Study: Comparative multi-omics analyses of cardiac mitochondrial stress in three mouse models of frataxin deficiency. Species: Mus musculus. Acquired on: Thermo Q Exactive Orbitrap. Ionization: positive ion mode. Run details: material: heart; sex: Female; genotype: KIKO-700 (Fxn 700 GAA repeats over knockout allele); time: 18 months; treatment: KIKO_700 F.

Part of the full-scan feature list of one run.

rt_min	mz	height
15.80	84.081	1.8e5
15.80	293.218	7.1e4
15.80	311.036	6.7e4
15.80	329.069	5.3e4
15.80	267.072	5.1e4
15.80	315.188	5.0e4
15.80	387.031	5.0e4
15.80	158.165	4.9e4
15.80	359.164	4.5e4
15.80	249.103	4.5e4
15.80	180.045	4.2e4
15.80	267.113	3.5e4
15.80	363.047	3.2e4
15.80	163.075	3.1e4
15.80	333.169	2.9e4
15.80	415.153	2.8e4
15.82	129.102	2.3e5
15.82	289.054	1.2e5
15.82	291.113	1.1e5
15.82	286.107	6.1e4
15.82	413.165	6.0e4
15.82	331.165	3.9e4
15.82	365.036	3.5e4
15.82	536.166	3.5e4
15.82	387.019	3.0e4
15.82	429.143	2.8e4
15.85	234.077	1.7e5
15.85	148.110	1.2e5
15.85	598.069	5.6e4
15.85	324.063	4.8e4
15.85	251.085	4.8e4
15.85	313.095	2.8e4
15.91	87.055	2.8e4
15.94	74.071	1.3e5
15.96	151.050	2.9e4
15.96	483.006	2.8e4
15.98	153.102	3.8e4
15.98	178.123	3.7e4
15.98	162.066	2.8e4
16.00	190.050	4.9e4
16.00	183.062	4.9e4
16.00	208.075	4.7e4
16.00	245.071	3.3e4
16.07	175.108	3.8e4
16.07	126.091	3.4e4
16.09	239.128	3.4e4
16.12	180.160	1.4e5
16.16	127.050	7.6e4
16.18	182.032	7.1e4
16.21	175.129	9.9e4
16.21	175.131	4.5e4
16.21	295.069	3.5e4
16.25	151.097	1.6e5
16.25	295.078	1.3e5
16.25	386.207	7.7e4
16.25	157.097	4.5e4
16.25	201.124	3.7e4
16.25	178.050	3.7e4
16.25	165.102	3.4e4
16.25	174.113	3.0e4
16.25	114.063	2.9e4
16.27	317.060	9.7e4
16.27	371.213	3.4e4
16.27	179.082	3.2e4
16.29	130.098	4.1e5
16.29	127.098	3.1e5
16.29	175.125	9.6e4
16.29	319.119	4.5e4
16.32	219.083	2.5e5
16.32	158.093	2.3e5
16.32	355.086	7.0e4
16.32	349.231	4.3e4
16.32	153.139	3.1e4
16.32	339.042	3.0e4
16.32	357.075	2.7e4
16.34	175.111	1.3e5
16.34	314.114	3.6e4
16.34	257.109	2.8e4
16.36	176.116	2.6e5
16.36	177.123	6.7e4
16.36	179.090	4.9e4
16.36	70.065	2.8e4
16.43	149.060	7.2e4
16.45	100.112	6.7e4
16.45	173.104	3.4e4
16.47	129.113	3.3e4
16.47	188.128	2.8e4
16.50	307.018	3.1e4
16.56	189.135	1.2e5
16.56	127.061	2.9e4
16.65	148.060	3.0e5
16.65	167.049	2.0e5
16.65	241.155	9.6e4
16.65	114.070	6.1e4
16.65	199.039	5.2e4
16.65	101.107	3.3e4
16.65	180.102	3.2e4
16.65	399.347	2.8e4
16.68	348.070	3.8e5
16.68	133.074	3.2e5
16.68	144.102	2.1e5
16.68	146.118	1.3e5
16.68	184.073	1.1e5
16.68	154.059	1.0e5
16.68	115.063	9.0e4
16.68	218.139	8.4e4
16.68	154.050	6.2e4
16.68	370.052	5.9e4
16.68	166.052	5.7e4
16.68	139.018	5.0e4
16.68	114.070	4.3e4
16.68	195.032	4.3e4
16.68	220.118	4.3e4
16.68	185.050	3.9e4
16.68	146.060	3.7e4
16.68	191.082	3.7e4
16.68	192.066	3.3e4
16.68	207.077	2.9e4
16.70	206.078	3.1e5
16.70	241.050	2.0e5
16.70	225.072	1.0e5
16.70	195.123	8.2e4
16.70	264.012	4.9e4
16.70	114.062	4.8e4
16.70	180.066	4.4e4
16.70	173.129	3.2e4
16.70	167.118	3.1e4
16.70	143.040	3.0e4
16.72	227.061	3.3e5
16.72	161.071	6.2e4
16.72	135.055	6.0e4
16.72	275.978	5.3e4
16.72	140.071	5.2e4
16.72	339.971	4.4e4
16.72	150.078	3.8e4
16.72	150.092	3.7e4
16.72	163.087	3.4e4
16.74	154.061	3.5e4
16.76	88.076	1.5e5
16.83	293.989	3.6e4
16.85	240.011	4.4e4
16.85	243.983	3.4e4
16.88	200.023	9.4e4
16.88	456.858	2.9e4
16.92	198.001	3.7e4
16.92	220.925	3.1e4
17.06	227.125	2.5e5
17.06	169.986	1.0e5
17.06	148.004	9.0e4
17.06	114.063	3.4e4
17.06	141.102	3.0e4
17.10	100.076	2.2e5
17.13	97.076	6.8e4
17.13	154.061	3.3e4
17.15	113.107	3.8e5
17.15	168.123	7.4e4
17.15	454.870	3.6e4
17.15	124.051	3.0e4
17.17	116.143	5.6e4
17.17	108.081	4.5e4
17.17	94.065	4.1e4
17.24	298.944	9.3e4
17.26	133.080	2.2e5
17.26	227.125	1.6e5
17.26	163.116	8.4e4
17.26	133.075	5.5e4
17.26	123.092	3.8e4
17.26	228.064	3.2e4
17.29	169.986	9.1e4
17.29	155.082	7.0e4
17.29	144.048	3.6e4
17.31	148.004	8.2e4
17.31	164.136	5.3e4
17.33	162.034	6.3e4
17.35	125.071	2.8e5
17.35	96.044	2.0e5
17.35	124.076	9.4e4
17.35	393.298	5.5e4
17.35	163.050	4.7e4
17.35	154.061	3.6e4
17.35	134.060	3.5e4
17.35	75.055	3.1e4
17.38	211.097	4.5e4
17.40	186.034	3.8e5
17.40	145.134	3.6e4
17.40	296.926	3.5e4
17.40	234.918	3.1e4
17.42	240.925	3.1e4
17.44	102.128	4.1e5
17.44	126.055	2.0e5
17.44	206.028	5.6e4
17.47	74.096	3.3e5
17.47	124.039	2.6e5
17.47	146.165	1.6e5
17.47	90.091	1.6e5
17.47	150.055	1.2e5
17.47	110.060	1.1e5
17.47	176.071	3.4e4
17.47	110.071	2.7e4
17.49	104.992	1.3e5
17.49	262.982	8.5e4
17.49	107.967	4.9e4
17.49	169.097	4.8e4
17.49	144.928	3.3e4
17.49	178.086	3.1e4
